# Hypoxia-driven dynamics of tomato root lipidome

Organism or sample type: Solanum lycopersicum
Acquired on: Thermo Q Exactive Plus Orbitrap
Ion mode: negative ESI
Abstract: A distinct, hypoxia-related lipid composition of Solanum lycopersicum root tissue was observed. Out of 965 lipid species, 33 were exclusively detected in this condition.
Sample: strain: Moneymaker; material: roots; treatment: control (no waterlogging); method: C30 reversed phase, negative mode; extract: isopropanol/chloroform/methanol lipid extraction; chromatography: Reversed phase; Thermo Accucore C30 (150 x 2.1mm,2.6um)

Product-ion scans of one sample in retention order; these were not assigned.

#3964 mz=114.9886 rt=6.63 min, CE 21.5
68.994|94
70.914|43
97.930|103
99.924|999

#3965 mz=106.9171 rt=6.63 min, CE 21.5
59.891|37
65.997|48
66.033|37
67.025|41
68.993|999
89.924|94
106.917|254

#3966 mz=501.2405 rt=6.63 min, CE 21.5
68.899|999
68.994|95
112.984|656
163.033|54
220.125|38
237.222|40
307.148|39
341.311|37
387.180|37

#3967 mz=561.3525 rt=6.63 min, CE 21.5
71.056|50
71.060|26
158.975|22
163.033|999
561.351|73

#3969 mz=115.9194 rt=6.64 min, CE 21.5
71.079|14
99.924|106
115.919|999

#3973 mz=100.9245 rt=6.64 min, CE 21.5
99.924|249
100.897|6
100.925|210
100.932|999
100.965|6

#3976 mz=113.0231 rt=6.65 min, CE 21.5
68.994|999
69.349|26

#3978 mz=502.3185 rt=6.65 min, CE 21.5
62.890|15
68.994|23
112.984|129
120.945|16
240.821|15
298.080|16
428.694|23
502.317|999

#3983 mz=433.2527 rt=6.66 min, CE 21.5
71.054|999
71.061|426
263.856|215
266.745|235
304.362|246
343.682|247
347.067|223
387.248|771
401.123|694

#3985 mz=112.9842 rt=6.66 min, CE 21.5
68.994|999
112.984|94

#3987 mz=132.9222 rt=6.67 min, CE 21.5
100.932|98
115.919|999
116.920|38
132.922|194

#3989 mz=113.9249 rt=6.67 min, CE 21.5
59.049|9
68.994|219
69.998|224
97.930|107
113.925|999

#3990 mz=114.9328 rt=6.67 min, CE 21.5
68.994|100
97.930|85
99.924|826
114.933|999

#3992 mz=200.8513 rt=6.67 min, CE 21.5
99.924|999

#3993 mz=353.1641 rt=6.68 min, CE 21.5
70.065|287
114.933|100
130.083|34
353.164|999

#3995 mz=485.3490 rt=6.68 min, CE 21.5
111.080|637
173.081|324
198.197|82
229.108|653
231.060|99
247.119|618
255.233|819
403.081|82
470.566|79
485.349|999

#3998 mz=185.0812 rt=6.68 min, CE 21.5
56.001|98
73.962|87
116.928|90
123.080|197
125.096|170
138.890|145
140.899|517
141.091|999
156.894|658
185.081|779

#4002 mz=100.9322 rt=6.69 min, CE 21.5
83.929|6
100.932|999

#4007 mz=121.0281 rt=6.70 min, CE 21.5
71.079|119
94.029|52
121.028|999

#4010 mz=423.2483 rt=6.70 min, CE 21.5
62.978|18
126.131|27
250.131|26
276.989|24
423.248|999

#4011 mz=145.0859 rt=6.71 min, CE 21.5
99.924|53
100.932|378
101.932|40
115.919|999
116.919|107
116.927|42

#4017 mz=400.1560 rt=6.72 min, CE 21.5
99.924|616
100.932|178
115.919|383
116.927|46
144.922|407
355.158|999

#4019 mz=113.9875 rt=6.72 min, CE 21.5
55.910|20
68.994|999
69.998|894
97.930|454
105.942|21
113.987|158

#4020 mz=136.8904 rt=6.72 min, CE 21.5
60.000|10
93.033|107
136.891|999

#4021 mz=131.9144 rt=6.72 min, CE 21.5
99.924|64
100.932|66
115.919|999

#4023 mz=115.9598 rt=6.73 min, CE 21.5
70.878|97
99.924|999
115.957|54

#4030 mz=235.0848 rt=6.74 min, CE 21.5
68.917|999
90.932|106
103.919|75
128.985|44
145.016|124
146.959|122
178.040|49
179.864|48
199.851|66
210.883|44

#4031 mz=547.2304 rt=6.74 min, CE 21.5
54.976|87
71.052|187
71.057|269
71.061|172
100.932|105
115.920|305
158.975|999
176.070|91
268.795|105
336.740|92

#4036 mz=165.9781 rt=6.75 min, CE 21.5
51.926|5
54.955|6
70.063|49
134.005|12
165.978|999

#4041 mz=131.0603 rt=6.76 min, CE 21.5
58.898|28
85.064|69
87.044|210
98.938|72
99.924|295
113.023|37
113.925|999
131.060|591

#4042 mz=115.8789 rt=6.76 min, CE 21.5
70.387|105
99.924|999

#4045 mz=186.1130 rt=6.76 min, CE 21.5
59.012|40
112.139|36
125.096|553
138.863|40
142.897|98
158.892|110
169.086|51
186.113|999

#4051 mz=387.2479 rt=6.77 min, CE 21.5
147.055|44
162.024|39
163.033|334
325.265|13
359.253|209
387.248|999

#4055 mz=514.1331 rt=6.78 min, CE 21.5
70.103|90
99.924|959
156.958|76
158.975|178
199.850|695
200.858|999
258.901|104
355.158|559
356.165|66
455.082|112

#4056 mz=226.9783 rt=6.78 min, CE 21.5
66.933|25
68.994|78
69.891|64
69.895|233
112.984|999
158.974|57
184.863|28
197.857|39
209.118|39

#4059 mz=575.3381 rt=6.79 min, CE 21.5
50.990|36
72.020|35
153.091|179
163.032|303
375.233|937
485.342|70
511.323|75
529.332|999
529.407|73

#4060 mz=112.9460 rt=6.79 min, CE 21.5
68.994|999

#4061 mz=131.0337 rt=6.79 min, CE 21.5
85.064|70
87.044|151
98.937|77
99.924|218
113.023|25
113.925|999
131.034|62

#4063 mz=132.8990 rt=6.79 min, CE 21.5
100.932|91
115.919|999
116.919|42
132.899|25

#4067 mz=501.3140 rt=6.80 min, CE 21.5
68.994|16
70.032|36
70.036|26
112.984|166
163.032|11
296.058|7
336.131|7
483.347|8
501.314|999

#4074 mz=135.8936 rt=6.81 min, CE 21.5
51.941|22
93.033|49
99.924|40
135.894|999

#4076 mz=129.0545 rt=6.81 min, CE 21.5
70.911|773
70.914|255
84.937|327
84.983|183
85.028|347
97.103|161
98.126|174
99.924|999
116.875|141
129.054|371

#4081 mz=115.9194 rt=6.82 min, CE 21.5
71.078|10
99.924|104
115.919|999

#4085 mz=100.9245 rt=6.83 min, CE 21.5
99.924|259
100.895|6
100.902|7
100.925|212
100.932|999
100.966|9

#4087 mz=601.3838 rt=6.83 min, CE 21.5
163.033|999

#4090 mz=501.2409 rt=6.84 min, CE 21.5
68.994|99
112.984|999
124.963|26
163.032|30
227.162|26
302.007|24
370.850|28
420.938|28
483.347|38

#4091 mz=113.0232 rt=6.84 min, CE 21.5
68.994|999

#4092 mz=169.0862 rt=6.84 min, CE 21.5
71.049|91
97.065|68
123.914|53
125.060|70
125.096|999
169.086|570

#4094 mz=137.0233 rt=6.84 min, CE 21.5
53.045|80
71.000|286
71.004|167
93.033|999
99.924|130
137.023|854

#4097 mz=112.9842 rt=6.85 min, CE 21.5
68.994|999
112.984|97

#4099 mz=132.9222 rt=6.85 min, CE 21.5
100.932|103
115.919|999
116.920|43
132.922|190

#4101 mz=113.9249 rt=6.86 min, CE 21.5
68.994|264
69.998|205
97.930|116
113.925|999

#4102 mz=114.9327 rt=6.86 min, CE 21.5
68.994|103
97.930|119
99.924|858
114.933|999

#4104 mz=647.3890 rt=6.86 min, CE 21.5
68.933|69
153.842|58
158.974|130
159.196|60
163.032|999
249.802|61
362.129|73
601.383|109

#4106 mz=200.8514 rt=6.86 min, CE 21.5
99.924|999

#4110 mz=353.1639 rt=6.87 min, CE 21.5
63.991|48
108.146|50
114.933|78
334.906|57
353.164|999

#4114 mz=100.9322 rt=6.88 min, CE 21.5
99.924|254
100.902|7
100.925|193
100.932|999
100.965|6

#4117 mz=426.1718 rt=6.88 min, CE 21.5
89.897|29
99.924|631
100.932|204
115.919|372
116.927|37
141.933|35
144.922|428
198.077|28
381.174|999

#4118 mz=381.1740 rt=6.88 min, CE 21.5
99.925|16
115.919|10
116.927|75
144.873|5
337.184|15
381.174|999

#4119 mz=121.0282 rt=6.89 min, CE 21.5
94.029|38
121.028|999
